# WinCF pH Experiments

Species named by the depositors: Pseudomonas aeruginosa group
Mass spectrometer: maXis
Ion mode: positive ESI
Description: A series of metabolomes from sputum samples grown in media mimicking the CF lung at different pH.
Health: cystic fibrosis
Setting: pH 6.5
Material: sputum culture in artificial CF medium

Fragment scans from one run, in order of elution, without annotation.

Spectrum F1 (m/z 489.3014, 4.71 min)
113.0617 121
133.1064 153
161.0606 135
239.1470 117
262.2000 159
281.8578 107
288.2273 109
338.2580 119
346.6651 103
394.0881 121
413.2624 303
431.3432 111
453.2765 127
470.2911 198
471.2923 230
471.3372 133
472.3260 131
489.3030 999

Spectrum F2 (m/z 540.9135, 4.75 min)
152.9988 187
200.9571 100
202.9549 144
210.0686 214
352.9486 585
353.9526 286
354.9461 999
355.9450 200
356.9377 119
379.0341 628
380.0374 145
381.0305 440
382.0342 216
442.2980 86
457.9519 96
458.9423 86
538.9187 140
540.9134 342

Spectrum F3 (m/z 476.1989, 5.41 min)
97.9897 143
119.0831 145
190.9488 135
214.9604 149
278.1891 139
319.1928 433
321.2068 147
336.1599 164
337.2072 999
337.2550 173
338.2084 549
341.1949 213
353.1676 196
355.2235 536
356.2185 177
357.2747 145
361.8203 164
417.1696 139

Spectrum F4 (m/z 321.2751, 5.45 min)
98.9897 136
109.1001 328
121.0958 155
124.1199 163
127.0697 155
128.0728 134
131.0002 139
131.0844 147
135.1181 136
139.0726 265
148.1178 129
164.9304 152
177.0171 123
196.8495 197
209.1502 999
211.0524 150
218.0780 170
222.9335 228

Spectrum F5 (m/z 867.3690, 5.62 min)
119.0875 30
280.9874 22
290.0930 28
422.7457 27
435.7136 26
437.1958 26
450.2724 29
452.6714 33
453.1680 999
453.2404 25
453.2538 30
454.1707 338
454.2530 24
455.1673 103
456.1688 39
618.5680 23
685.8901 23
693.1715 25

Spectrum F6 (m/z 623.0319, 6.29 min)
164.9228 203
168.1034 262
195.0049 236
215.1117 193
255.2142 187
285.2550 183
307.1981 210
332.2074 210
351.9626 187
365.1167 187
371.0775 193
396.4037 190
475.2246 203
494.5661 200
507.2448 210
540.0086 435
564.2151 187
623.0302 999

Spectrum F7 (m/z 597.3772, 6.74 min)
103.0433 100
122.1088 89
129.0558 107
131.0711 127
132.9347 88
133.0840 158
177.1131 240
178.1142 98
184.0748 139
234.9760 88
257.1110 94
264.2654 88
279.1541 92
301.1426 205
319.2230 494
372.2088 100
595.0427 103
595.3842 999

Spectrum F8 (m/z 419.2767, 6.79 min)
109.1020 94
118.0812 99
124.1092 106
155.0724 111
171.0607 166
172.9525 99
215.1006 118
236.2300 101
242.0642 96
261.0527 116
261.1908 99
292.1388 121
293.1353 181
310.8258 121
318.1933 108
333.1669 198
353.6660 108
419.2788 999

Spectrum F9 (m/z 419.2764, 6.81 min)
112.0495 120
119.0876 54
127.0359 86
127.1054 60
144.0412 61
155.0715 68
157.0523 60
171.0643 81
184.0712 53
199.0870 73
219.1276 82
293.1417 52
315.0840 63
331.2087 59
334.1769 61
339.2298 63
347.1764 55
419.2767 999

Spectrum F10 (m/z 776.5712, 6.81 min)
113.1337 80
133.0827 222
134.0904 77
177.1107 191
184.0731 999
185.0778 91
186.0755 79
221.1440 217
257.2493 115
283.2514 72
341.3047 214
397.2477 125
409.4553 79
482.3263 126
483.3213 107
491.2173 73
731.4993 73
776.5806 119

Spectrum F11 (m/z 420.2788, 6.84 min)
125.0031 187
127.0346 319
136.9290 204
149.0267 201
163.0218 207
171.0728 258
184.0736 207
198.9696 187
245.1168 204
253.1421 262
290.8049 194
293.1362 564
312.3028 190
326.1744 211
341.2391 238
347.1913 190
418.3562 262
420.2825 999

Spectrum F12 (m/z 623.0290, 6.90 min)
164.9253 216
197.2205 162
271.2233 342
283.1270 162
283.1771 183
319.2675 165
335.2138 216
345.1970 222
350.2388 303
352.9326 180
357.9543 192
385.1888 165
395.9721 171
402.7688 207
411.9801 162
540.0039 363
558.0173 174
623.0364 999

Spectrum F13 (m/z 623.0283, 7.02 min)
95.0855 394
154.0696 377
179.1046 399
191.1747 350
264.2780 355
267.1703 355
270.3083 405
271.2282 999
283.1773 399
287.1887 344
321.2433 733
323.2224 439
325.2159 361
421.9245 399
427.8286 399
455.7850 350
540.0029 561
558.0251 372

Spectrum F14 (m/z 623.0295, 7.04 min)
176.9774 300
181.1186 240
247.2339 252
271.2284 344
297.2413 348
299.2544 233
321.2404 381
322.2347 296
349.1887 462
349.3198 248
350.1860 233
380.2039 281
477.9731 237
541.0390 244
558.0192 366
568.3301 240
586.7784 248
623.0276 999

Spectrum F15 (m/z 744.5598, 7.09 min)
130.0511 50
133.0812 50
168.0623 49
184.0733 999
185.0761 114
186.0756 96
196.8664 50
204.0900 50
239.2362 55
265.2441 73
337.2664 52
467.7580 60
485.1517 54
599.4991 58
601.5251 75
603.5341 274
604.5460 114
605.5485 123

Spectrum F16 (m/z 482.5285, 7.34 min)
98.9818 145
114.0019 121
115.0443 149
133.0863 116
162.9554 147
185.0724 127
199.0981 141
236.9295 153
247.2496 125
258.2827 131
258.3133 155
261.1548 141
276.9766 133
286.3202 123
464.5259 280
465.3499 143
466.3629 180
482.5261 999

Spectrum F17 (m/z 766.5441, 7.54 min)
138.0570 69
164.0138 54
184.0740 999
184.1301 56
185.0790 150
186.0757 120
330.2831 60
362.0659 65
428.2527 53
451.2518 52
476.3177 55
483.2055 55
578.5234 64
627.5336 85
628.5353 74
723.5083 56
749.4892 58
763.6099 108

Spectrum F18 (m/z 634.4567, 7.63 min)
117.0916 474
142.9529 448
246.1570 474
271.2374 439
281.9912 542
310.0406 595
347.2612 439
361.2567 474
363.2884 439
376.2659 448
377.2558 568
377.2793 517
377.2964 448
377.3040 672
383.1594 999
397.1957 508
425.3971 448
634.4592 732

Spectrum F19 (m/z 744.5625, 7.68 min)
91.9792 39
120.9692 43
146.9799 45
164.0077 72
167.2028 37
184.0730 999
185.0755 139
208.0029 37
267.2747 37
308.2912 32
414.2598 37
443.2417 43
559.4823 38
588.8712 39
603.5365 182
604.5394 107
605.5604 79
606.5499 38

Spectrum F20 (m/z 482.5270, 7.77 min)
124.9473 46
138.1084 51
177.0490 43
183.1496 43
226.2502 61
231.2609 47
243.2932 49
254.2831 110
255.2859 128
258.2773 138
282.3160 45
287.3106 43
311.3442 48
349.2199 44
376.3229 44
408.3537 43
464.5239 103
482.5306 999

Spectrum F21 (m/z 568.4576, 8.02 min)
141.1619 126
147.0772 152
155.0731 128
155.1053 147
166.0943 178
167.1077 147
169.0844 173
180.1011 156
184.0708 150
201.1146 137
227.1353 124
270.2858 173
286.3030 152
298.3102 999
299.3147 390
302.2746 152
313.2834 137
568.4569 483

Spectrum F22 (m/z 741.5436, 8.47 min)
120.9670 129
164.0012 146
184.0735 999
186.0801 90
203.1749 77
265.2961 77
267.2682 110
558.4327 81
558.4811 83
599.4897 83
599.5227 104
601.5146 214
602.5155 100
603.5381 577
604.5434 314
682.4843 383
683.4847 141
741.5363 144

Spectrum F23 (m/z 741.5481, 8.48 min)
104.1052 74
164.0097 77
184.0734 999
184.1112 82
185.0727 76
204.0844 72
291.2693 66
339.3010 67
340.3178 81
435.4235 65
558.4888 177
601.5114 104
603.5340 457
604.5369 71
604.5911 68
682.4804 101
683.4769 153
741.5455 112

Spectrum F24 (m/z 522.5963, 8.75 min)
181.1242 127
184.0748 82
233.1996 78
242.2742 105
254.2886 86
268.8530 123
270.3184 93
271.0902 95
272.2894 95
282.3181 123
339.2808 82
359.3176 93
399.3976 82
478.5761 89
482.5365 84
493.5414 89
506.5868 109
522.5947 999

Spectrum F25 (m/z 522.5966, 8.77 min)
105.1441 59
140.1410 64
173.1299 75
219.1067 65
254.1769 64
254.2467 53
254.2871 110
270.3215 65
298.2307 64
316.2384 63
323.2832 63
378.0676 59
429.2978 55
439.2350 53
482.5273 73
506.5647 57
520.5801 62
522.5942 999

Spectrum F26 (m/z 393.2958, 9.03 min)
121.0250 71
125.0034 54
126.0942 34
126.9438 44
149.0246 999
150.0278 119
151.0286 44
162.0609 32
167.0353 52
184.0737 44
190.0458 53
193.1881 44
197.8100 31
225.0904 41
251.2002 31
264.2670 47
272.1447 38
393.2910 32

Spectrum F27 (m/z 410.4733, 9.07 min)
109.1021 172
124.9944 79
158.1880 87
184.0776 173
189.0131 86
194.1638 108
214.2503 86
227.1776 96
261.1814 161
264.2679 101
277.0370 81
301.1380 99
330.3163 77
334.0406 91
347.3251 82
361.3182 87
382.4138 104
410.4751 999

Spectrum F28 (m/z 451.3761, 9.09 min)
147.1203 174
198.2166 463
202.2151 189
209.0760 186
212.2368 332
226.2524 463
226.2809 183
230.2442 283
240.2767 171
254.2812 426
258.2814 198
282.3141 308
286.3043 289
301.8111 225
324.3560 171
377.1634 201
436.4870 999
447.1477 161

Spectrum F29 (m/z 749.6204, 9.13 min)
95.1126 24
99.0411 26
124.9985 35
151.1585 27
184.0329 23
184.0727 999
185.0773 155
204.0879 30
265.2614 24
361.2724 68
442.2563 23
522.5883 29
577.5034 23
604.5402 30
605.5460 143
605.6489 21
606.5499 136
607.5601 38

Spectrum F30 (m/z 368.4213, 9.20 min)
96.0864 106
104.1073 109
109.0982 92
113.0511 116
114.1040 137
119.0875 85
123.1189 82
125.0008 142
125.0963 120
127.0156 99
143.0112 96
167.0177 92
184.0721 172
263.2666 122
264.2770 96
271.1917 92
272.1385 90
368.4229 999

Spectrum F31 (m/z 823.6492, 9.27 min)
155.1004 102
178.1140 111
184.0726 999
185.0766 183
187.0847 92
189.1595 89
204.0883 89
402.3391 87
423.3515 78
445.4355 95
460.4019 84
491.4686 103
497.5598 93
501.3046 80
514.4430 80
687.6216 77
761.4877 84
823.6476 220

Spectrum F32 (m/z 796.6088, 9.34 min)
146.9809 72
162.9615 89
184.0726 999
185.0779 167
213.1081 74
264.2712 200
265.2864 68
446.3756 80
455.4930 107
522.5991 99
602.5923 142
603.5888 68
620.5905 102
653.5336 103
654.5537 143
737.6140 67
782.6622 102
796.6008 96

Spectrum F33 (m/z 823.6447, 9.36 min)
104.8979 59
163.1235 66
184.0037 63
184.0279 60
184.0729 999
185.0741 74
185.9366 56
186.0776 100
264.0837 56
264.2743 55
399.3189 56
482.5260 94
577.5240 61
646.6071 75
719.4858 58
756.5722 97
757.5517 61
764.6017 68

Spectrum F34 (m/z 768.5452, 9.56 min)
52.9350 142
164.0073 582
181.0461 119
184.0730 999
198.0390 140
339.2908 117
340.2885 189
341.3025 134
353.9710 121
445.4547 138
454.4841 123
522.6019 157
564.5397 125
625.5236 395
626.5125 136
627.5376 244
766.5291 206
768.5482 168

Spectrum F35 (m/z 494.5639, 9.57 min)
97.1000 145
98.9855 127
139.1113 123
149.1353 139
151.1056 177
179.0989 141
184.0729 150
193.2016 154
329.2028 123
364.3491 188
405.2133 118
455.3089 157
461.4413 123
478.4790 125
478.5472 129
479.4499 123
492.5624 150
494.5606 999

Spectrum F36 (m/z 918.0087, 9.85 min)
213.1905 59
246.2990 56
289.6956 56
326.9627 93
438.5067 999
439.5117 270
440.5121 138
480.5187 73
482.3217 63
482.5244 90
513.0714 55
522.5988 422
523.6028 221
524.6113 115
526.5994 56
575.4885 57
603.5416 62
780.5186 57

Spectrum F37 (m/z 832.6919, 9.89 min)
184.0192 64
184.0724 999
185.0789 77
282.2712 56
387.3023 42
418.1519 54
439.5026 58
459.9359 48
480.5149 68
522.5927 156
523.5977 73
652.6127 152
653.6131 97
670.6256 64
689.6189 46
771.4939 49
773.5015 71
830.5522 48

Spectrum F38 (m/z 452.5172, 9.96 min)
115.0764 95
166.1070 76
174.1516 79
184.0761 77
184.2083 73
187.0372 157
188.0537 79
198.2199 92
226.2448 83
227.2552 88
230.2795 73
255.2811 104
323.9127 94
349.6695 107
409.2458 101
413.3335 86
450.3359 88
452.5205 999

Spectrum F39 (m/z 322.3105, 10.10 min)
97.0517 73
98.0674 98
105.0712 77
110.0627 87
119.0598 78
123.1171 101
183.0830 55
199.0822 57
201.1124 68
208.1734 60
215.1418 80
225.1094 56
236.2152 91
239.1141 96
240.1449 78
269.1702 70
282.3129 82
322.3119 999

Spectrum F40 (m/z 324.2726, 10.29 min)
97.1023 63
98.9878 54
99.0125 72
109.0981 53
124.0865 57
143.1598 63
182.1100 58
186.2155 72
196.1124 51
209.1797 66
237.0981 75
248.0757 55
251.1659 63
293.0087 72
306.2410 49
322.2692 56
322.3120 112
324.2703 999

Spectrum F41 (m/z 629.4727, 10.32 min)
123.0393 155
123.1165 168
133.0855 149
166.0888 174
209.1334 174
224.1608 179
231.1245 168
258.2716 177
280.2412 166
298.2201 155
379.0689 185
390.9332 171
392.1643 155
501.3255 152
626.5743 166
626.7365 182
627.4035 196
629.4803 999

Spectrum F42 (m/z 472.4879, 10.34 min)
104.9713 114
107.9678 235
137.1015 110
149.0610 162
188.0270 114
189.1052 116
205.0411 131
233.1395 116
255.2882 125
258.2823 120
272.1459 154
287.1700 129
469.5137 185
469.5429 164
470.3640 175
470.4286 152
470.4588 120
472.4859 999

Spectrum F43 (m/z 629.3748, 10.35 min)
109.0735 41
119.0878 48
124.0915 39
133.0824 43
173.0781 47
221.1393 40
286.3166 65
317.2077 72
373.2327 45
383.3215 91
431.0181 37
492.4744 39
497.2899 37
499.4109 43
510.5447 37
532.4796 40
627.6100 62
629.3712 999

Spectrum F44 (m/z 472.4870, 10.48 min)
98.1061 114
162.0490 123
165.1227 116
249.2267 150
258.2888 127
273.2784 137
274.1137 118
287.1745 116
288.1755 150
311.1558 121
320.3141 130
391.2573 114
429.3282 116
469.5525 159
470.3123 134
470.3985 214
470.5481 173
472.4888 999

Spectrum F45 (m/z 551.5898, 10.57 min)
167.1494 164
252.2744 264
254.2834 379
264.2702 999
268.3021 220
270.2771 733
282.2788 386
282.3133 441
283.2611 238
286.3148 224
298.3153 268
311.2927 584
385.9247 153
492.5537 545
493.5539 268
510.5598 239
549.6041 358
549.6896 149

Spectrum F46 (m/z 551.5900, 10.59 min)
97.1052 124
106.0922 119
252.2697 219
254.2809 384
264.2686 999
268.2990 160
269.3057 147
270.2800 749
282.2802 230
282.3153 266
283.2657 119
311.2926 468
492.5530 573
492.5995 139
493.5529 251
510.5567 178
549.4196 158
549.5975 215

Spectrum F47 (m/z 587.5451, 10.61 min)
105.0664 141
109.1040 166
117.0547 141
123.1184 141
239.1369 171
254.1381 138
283.3137 162
311.2869 145
317.2244 162
375.3119 150
408.4284 141
478.3787 148
498.3203 157
544.5479 199
584.6102 284
585.4796 281
585.6075 413
587.5413 999

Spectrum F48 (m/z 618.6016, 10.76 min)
101.1116 151
124.0864 163
129.0900 153
133.0840 232
139.0696 146
147.0850 146
166.0948 160
169.0333 182
225.2437 136
245.1829 143
264.2684 251
304.9738 155
307.3459 148
317.2515 146
540.0111 163
601.8079 151
616.5904 220
618.5947 999

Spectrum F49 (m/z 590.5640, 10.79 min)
180.0559 186
181.0800 169
234.1478 164
235.1343 181
309.3345 172
310.3002 178
312.3098 198
313.1359 164
323.1479 186
332.3312 161
348.3108 164
431.3231 155
479.4946 155
545.3718 158
587.5444 319
588.5535 198
588.6180 172
590.5605 999

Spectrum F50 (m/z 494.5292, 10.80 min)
111.0961 58
124.0866 61
133.0214 58
209.1882 62
226.2533 63
228.2266 80
240.2601 57
244.2674 57
254.2819 99
256.2653 81
258.2830 58
268.2922 163
290.2554 60
300.9589 65
479.5458 86
492.3188 57
492.5476 103
494.5304 999

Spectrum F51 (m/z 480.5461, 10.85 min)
106.0651 76
156.1785 81
215.1870 76
226.2504 122
239.2385 76
240.2696 97
242.2814 93
254.2809 137
256.2631 110
258.2732 103
268.3048 85
270.3143 72
284.2984 72
312.3401 80
333.8753 76
451.3305 85
464.5052 103
480.5468 999

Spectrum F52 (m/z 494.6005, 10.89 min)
123.1365 30
125.0887 27
154.1172 27
242.2822 88
254.3196 62
256.3041 37
268.3376 40
270.3171 74
282.3540 44
296.3642 41
313.3667 26
360.1041 27
367.3796 31
456.4364 30
484.4638 29
492.3739 28
492.5260 30
494.6027 999

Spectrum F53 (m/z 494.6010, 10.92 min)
113.1477 37
133.1301 40
142.1831 29
149.1208 37
163.0171 29
242.2813 40
254.3156 144
255.3117 34
256.3024 38
270.3161 43
284.3334 33
284.3569 34
294.3659 39
296.3679 33
453.3968 29
467.2794 29
492.1692 32
494.6011 999

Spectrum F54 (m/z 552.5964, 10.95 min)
97.1001 182
144.0717 179
254.2804 343
270.2767 247
282.2730 242
282.3114 999
283.2657 290
286.3088 310
296.3294 300
311.2926 318
492.5486 603
493.5468 235
506.5675 184
510.5624 366
534.5587 252
536.5580 245
550.6265 845
552.6017 676

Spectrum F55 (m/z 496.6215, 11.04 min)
140.1724 377
166.1227 384
187.0676 392
226.2876 607
240.3018 999
244.3059 369
255.3218 845
258.3191 453
259.3166 400
272.3254 361
277.1856 484
286.3518 522
287.3585 469
298.3633 400
300.3754 415
313.3533 476
331.2096 400
443.4510 377

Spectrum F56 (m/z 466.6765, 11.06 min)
79.8927 28
97.1339 39
126.1686 21
133.1265 20
176.9418 28
182.9043 23
216.8403 22
311.2184 17
324.0476 19
359.8385 29
389.0901 22
389.6668 21
412.3652 23
428.3918 18
452.2646 18
463.0501 31
464.5143 18
466.6761 999

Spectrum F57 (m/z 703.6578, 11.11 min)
184.1285 783
291.3278 125
339.3923 113
380.4137 130
381.4420 202
403.3677 110
405.4106 106
448.5012 137
607.5681 156
612.5817 106
663.6198 110
663.6659 240
685.6396 999
686.6461 192
687.6552 151
700.8819 118
701.6191 848
701.7771 127

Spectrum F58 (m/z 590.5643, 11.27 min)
97.0787 146
142.8969 129
189.0622 127
286.1778 127
306.3265 134
320.2991 190
338.3465 127
350.2445 136
363.2342 127
468.5181 157
477.4624 151
527.5444 127
529.2350 129
570.5260 121
576.5718 121
577.5984 166
588.4996 196
590.5668 999

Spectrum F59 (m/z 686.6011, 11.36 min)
130.0983 99
139.1025 104
166.0965 343
177.1093 97
189.1232 99
194.1089 107
195.0988 95
262.7726 114
263.1658 100
313.1662 102
369.3479 109
382.3301 129
387.9044 102
438.9673 99
510.5682 105
683.6621 104
684.6172 131
686.5959 999

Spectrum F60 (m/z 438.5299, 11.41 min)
76.9735 72
115.0974 62
144.1575 64
151.0987 81
154.1514 63
185.0049 71
200.2313 120
223.1087 74
243.2883 70
252.1707 63
268.3252 69
280.3423 68
287.1869 76
293.2215 63
306.3795 69
325.1703 64
354.2555 63
438.5284 999

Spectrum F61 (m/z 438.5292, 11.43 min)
149.0453 83
170.9877 68
186.2159 69
196.1225 69
200.2269 134
201.2314 71
203.1299 79
209.1405 78
214.2579 79
241.1187 82
243.2812 71
270.3179 69
277.2876 67
279.3371 78
284.3329 72
315.1955 73
429.2684 68
438.5294 999

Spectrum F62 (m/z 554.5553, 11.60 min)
66.0659 105
197.2041 113
252.2735 187
254.2889 227
264.2681 999
265.2687 201
268.3017 117
278.2843 163
282.2765 160
282.3176 155
297.3322 108
464.3766 104
492.5461 107
510.5642 135
511.5659 248
520.5911 166
552.6106 305
554.5594 132

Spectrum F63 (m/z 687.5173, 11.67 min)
150.1067 113
166.0973 130
241.1105 155
286.2548 115
318.2122 104
319.2296 217
381.1527 132
405.3448 113
409.2239 107
510.5723 183
570.5917 115
592.9811 119
619.5242 999
619.6246 115
620.5305 324
684.6208 147
685.6326 115
685.6657 130

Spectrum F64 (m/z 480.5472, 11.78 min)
124.0864 42
132.1002 49
216.9221 45
242.2760 50
251.1205 43
253.2544 42
254.2832 69
258.2747 99
282.3211 48
287.1706 47
324.3477 44
330.0646 46
384.3725 50
449.8064 47
450.4939 42
460.4928 53
466.1749 44
480.5463 999

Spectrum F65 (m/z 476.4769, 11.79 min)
107.0498 104
133.0805 122
143.1400 112
149.1253 108
195.1234 88
222.8703 110
226.1046 126
270.3039 106
329.1660 106
343.2190 90
385.3318 118
429.3040 104
469.9679 85
473.1881 116
474.3787 100
474.4385 144
474.4656 130
476.4803 999

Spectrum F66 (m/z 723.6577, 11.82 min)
119.0845 258
120.9665 372
124.0860 215
133.1078 261
137.0931 243
221.0013 211
361.2599 243
399.2081 215
434.3799 247
494.5645 515
510.5582 999
511.5579 279
657.6546 218
666.4680 344
685.4210 344
686.4290 229
721.6317 279
723.6495 530

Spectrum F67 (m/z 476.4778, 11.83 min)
123.0386 147
123.0893 154
124.0950 145
256.2648 106
286.3084 106
293.2040 131
308.2318 95
317.2516 179
326.7248 118
351.2635 113
361.2506 104
362.1957 122
373.1995 113
379.1326 124
429.3692 108
448.4618 127
474.5026 145
476.4764 999

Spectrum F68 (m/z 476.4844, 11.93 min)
107.9657 105
111.0902 111
123.0928 109
124.0894 85
181.9576 142
190.9905 100
211.1312 130
226.0855 98
240.2618 92
275.1018 131
321.2432 104
350.8125 91
363.7444 98
433.3325 105
448.4872 109
473.4427 120
474.4933 98
476.4821 999

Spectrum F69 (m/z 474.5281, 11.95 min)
118.9864 416
132.1147 424
150.0944 496
172.1346 384
177.1310 440
197.1552 376
202.1210 480
231.1680 471
321.2249 416
337.1547 376
415.2341 384
428.3307 424
429.4160 799
465.6821 480
472.3766 408
472.4164 431
472.5398 999
474.5230 759

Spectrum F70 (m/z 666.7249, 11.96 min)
135.1342 203
167.1249 127
187.0716 140
252.3049 181
262.2899 126
264.3046 999
265.3050 257
282.3156 240
283.3010 148
292.3441 151
303.3460 126
311.3397 192
318.3419 205
384.4377 220
510.6168 155
602.6523 135
621.5226 124
664.5252 135

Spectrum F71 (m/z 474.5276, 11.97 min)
109.1170 333
121.1210 464
123.1311 450
132.1148 379
137.1429 444
153.1911 398
168.0103 431
203.2021 366
208.9148 398
239.1578 340
252.2627 444
275.0030 379
283.2994 307
362.2774 327
375.2137 431
462.7186 418
472.5468 999
474.5310 934

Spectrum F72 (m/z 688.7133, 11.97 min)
123.1333 96
133.1037 84
149.0006 85
264.3095 122
319.2608 93
349.1853 88
369.2461 98
369.3263 84
417.0146 93
447.4480 88
464.4692 85
538.6830 99
592.6998 90
672.7861 87
685.6187 85
685.6993 110
686.7092 142
688.7146 999

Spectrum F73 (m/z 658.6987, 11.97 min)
124.1030 124
144.1274 115
158.9901 117
164.0300 115
204.0844 113
205.1393 193
207.1115 120
207.1523 129
208.1627 151
257.1580 135
282.3300 122
286.3490 129
302.9412 153
319.2493 133
379.3530 135
526.2157 111
655.7255 126
658.7002 999

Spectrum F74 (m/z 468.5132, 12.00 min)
146.0645 125
164.9644 132
165.1559 128
211.1660 130
212.2332 143
226.2536 136
230.2501 119
240.2680 208
242.2224 154
251.1605 128
268.3001 128
269.3039 125
282.3118 158
300.2227 141
321.2434 128
451.5050 173
466.5340 363
468.5141 999
